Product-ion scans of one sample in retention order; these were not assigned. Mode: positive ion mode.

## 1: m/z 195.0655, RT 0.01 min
72.8982 (13), 83.0235 (14), 109.0069 (9), 110.0387 (34), 123.0117 (22), 132.9288 (31), 138.0376 (100), 142.9257 (8), 150.9419 (25), 195.0656 (22)

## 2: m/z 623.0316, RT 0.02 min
331.9423 (13), 393.9620 (25), 413.9695 (15), 415.9658 (15), 455.9820 (21), 475.9887 (25), 477.9847 (39), 540.0038 (100), 558.0141 (35), 623.0314 (82)

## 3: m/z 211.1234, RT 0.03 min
70.0252 (62), 86.0589 (27), 98.0251 (41), 114.0610 (27), 132.9289 (65), 138.1000 (63), 150.9427 (29), 154.0473 (100), 183.1250 (39), 211.1227 (61)

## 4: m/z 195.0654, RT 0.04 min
72.8981 (11), 83.0235 (11), 110.0387 (30), 123.0121 (18), 132.9289 (24), 138.0374 (100), 142.9253 (7), 150.9417 (22), 154.0475 (6), 195.0649 (28)

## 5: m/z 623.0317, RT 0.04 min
331.9418 (12), 393.9619 (25), 413.9701 (14), 415.9658 (12), 455.9814 (19), 475.9893 (20), 477.9847 (37), 540.0035 (100), 558.0158 (32), 623.0320 (78)

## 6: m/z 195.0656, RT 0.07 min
72.8978 (12), 83.0236 (8), 110.0388 (31), 123.0120 (18), 132.9286 (24), 138.0376 (100), 142.9258 (6), 150.9414 (22), 154.0460 (7), 195.0648 (24)

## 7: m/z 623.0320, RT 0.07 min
331.9417 (11), 393.9619 (23), 413.9694 (14), 415.9651 (13), 455.9818 (20), 475.9900 (21), 477.9850 (37), 540.0034 (100), 558.0145 (30), 623.0310 (77)

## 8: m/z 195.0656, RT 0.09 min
72.8980 (11), 83.0239 (11), 110.0386 (24), 123.0119 (21), 132.9286 (27), 138.0373 (100), 142.9257 (8), 150.9420 (23), 154.0471 (6), 195.0659 (25)

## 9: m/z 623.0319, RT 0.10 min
331.9418 (13), 393.9628 (24), 413.9698 (16), 415.9644 (14), 455.9823 (20), 475.9896 (23), 477.9851 (36), 540.0035 (100), 558.0144 (35), 623.0319 (81)

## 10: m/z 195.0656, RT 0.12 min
72.8983 (10), 83.0232 (8), 110.0386 (28), 123.0122 (18), 132.9290 (28), 138.0375 (100), 142.9254 (7), 150.9421 (26), 154.0457 (7), 195.0657 (27)

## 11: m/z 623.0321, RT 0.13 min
331.9423 (15), 393.9618 (25), 413.9692 (15), 415.9636 (13), 455.9815 (19), 475.9892 (24), 477.9848 (38), 540.0035 (100), 558.0147 (32), 623.0318 (75)

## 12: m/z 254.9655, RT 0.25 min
70.0255 (4), 98.0255 (12), 122.0654 (4), 125.0403 (24), 167.0928 (35), 168.0958 (6), 194.1059 (7), 195.0904 (100), 196.0935 (17), 197.1046 (3)

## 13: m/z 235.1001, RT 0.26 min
70.0259 (5), 82.0154 (9), 83.0232 (7), 93.0095 (7), 110.0387 (100), 154.0469 (6), 162.0766 (14), 207.1028 (6), 217.0881 (7), 235.1002 (40)

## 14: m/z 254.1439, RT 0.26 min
70.0253 (4), 98.0256 (13), 122.0655 (4), 125.0406 (23), 167.0928 (35), 194.1065 (7), 195.0905 (100), 196.0940 (8), 197.1044 (3), 254.1438 (6)

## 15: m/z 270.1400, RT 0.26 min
98.0257 (5), 110.0388 (6), 120.0497 (5), 141.0376 (23), 165.0770 (20), 183.0896 (15), 210.1028 (6), 211.0870 (100), 212.0900 (8), 270.1398 (10)

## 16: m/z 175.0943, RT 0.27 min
70.0257 (100), 71.0293 (6), 72.0421 (5), 84.0446 (11), 98.0253 (4), 110.0392 (3), 112.0543 (4), 116.0395 (10), 130.0685 (15), 175.0943 (5)

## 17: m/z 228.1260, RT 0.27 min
70.0256 (14), 84.0442 (11), 98.0255 (41), 99.0212 (23), 125.0405 (55), 141.0739 (100), 154.0473 (31), 169.0722 (93), 181.1096 (10), 209.1074 (39)

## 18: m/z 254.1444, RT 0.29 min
70.0258 (4), 98.0258 (12), 110.0388 (3), 122.0658 (3), 125.0408 (23), 167.0932 (35), 194.1068 (8), 195.0910 (100), 196.0940 (7), 254.1444 (7)

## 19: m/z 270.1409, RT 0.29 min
98.0257 (5), 110.0389 (33), 137.0176 (5), 141.0380 (23), 165.0771 (20), 183.0897 (14), 210.1036 (6), 211.0875 (100), 212.0907 (8), 270.1406 (9)

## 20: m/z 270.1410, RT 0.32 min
83.0234 (5), 93.0094 (5), 110.0389 (41), 141.0377 (23), 165.0770 (19), 183.0895 (13), 210.1030 (5), 211.0871 (100), 212.0902 (8), 270.1404 (9)

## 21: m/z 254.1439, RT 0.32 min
70.0256 (5), 98.0258 (12), 110.0387 (6), 125.0406 (24), 166.1086 (4), 167.0926 (44), 194.1064 (13), 195.0906 (100), 196.0939 (7), 254.1439 (8)

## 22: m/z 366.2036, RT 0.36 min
110.0387 (100), 156.0502 (11), 166.0357 (50), 178.1099 (22), 190.1110 (7), 223.1355 (16), 234.1049 (27), 235.1009 (28), 251.1328 (24), 253.1121 (7)

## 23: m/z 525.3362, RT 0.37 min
129.0725 (9), 147.0853 (12), 157.1071 (11), 226.1360 (11), 244.1476 (77), 245.1508 (12), 275.1343 (10), 341.2070 (100), 342.2100 (23), 522.2629 (12)

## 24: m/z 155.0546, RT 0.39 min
70.0257 (97), 82.0281 (57), 83.0335 (6), 85.0031 (21), 98.0251 (11), 99.0573 (13), 110.0277 (4), 127.0566 (47), 153.0381 (5), 155.0550 (100)

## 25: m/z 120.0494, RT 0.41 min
77.0007 (38), 91.0185 (53), 92.0219 (5), 95.0141 (11), 102.0125 (11), 103.0203 (100), 104.0245 (13), 105.0119 (18), 118.0325 (10), 120.0490 (14)

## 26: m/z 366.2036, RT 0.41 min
110.0387 (100), 120.0497 (13), 138.0375 (7), 156.0502 (8), 166.0357 (33), 178.1100 (35), 223.1355 (30), 234.1051 (18), 235.1009 (18), 251.1329 (22)

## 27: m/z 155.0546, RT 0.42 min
70.0257 (92), 82.0280 (52), 83.0358 (6), 85.0030 (20), 98.0259 (15), 99.0574 (16), 110.0283 (6), 127.0568 (39), 153.0384 (4), 155.0553 (100)

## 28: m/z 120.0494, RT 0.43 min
77.0004 (36), 91.0188 (57), 92.0225 (4), 95.0142 (17), 102.0123 (11), 103.0204 (100), 104.0237 (13), 105.0112 (13), 118.0338 (12), 120.0497 (7)

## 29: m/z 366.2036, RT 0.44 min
110.0387 (100), 120.0497 (32), 132.0724 (8), 166.0359 (21), 166.0611 (10), 178.1099 (42), 223.1357 (42), 234.1044 (10), 235.1008 (15), 251.1327 (21)

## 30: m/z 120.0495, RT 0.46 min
76.9998 (38), 91.0185 (50), 95.0144 (18), 96.0177 (4), 102.0138 (10), 103.0204 (100), 104.0236 (11), 105.0114 (13), 118.0339 (13), 120.0490 (12)

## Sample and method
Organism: Paenibacillus
MS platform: impact HD
Sample: medium: BHI; material: bacterial culture extract; time: 48 h; treatment: coffee extract
Study: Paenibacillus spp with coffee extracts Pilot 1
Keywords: Paenibacillus, Coffee
MassIVE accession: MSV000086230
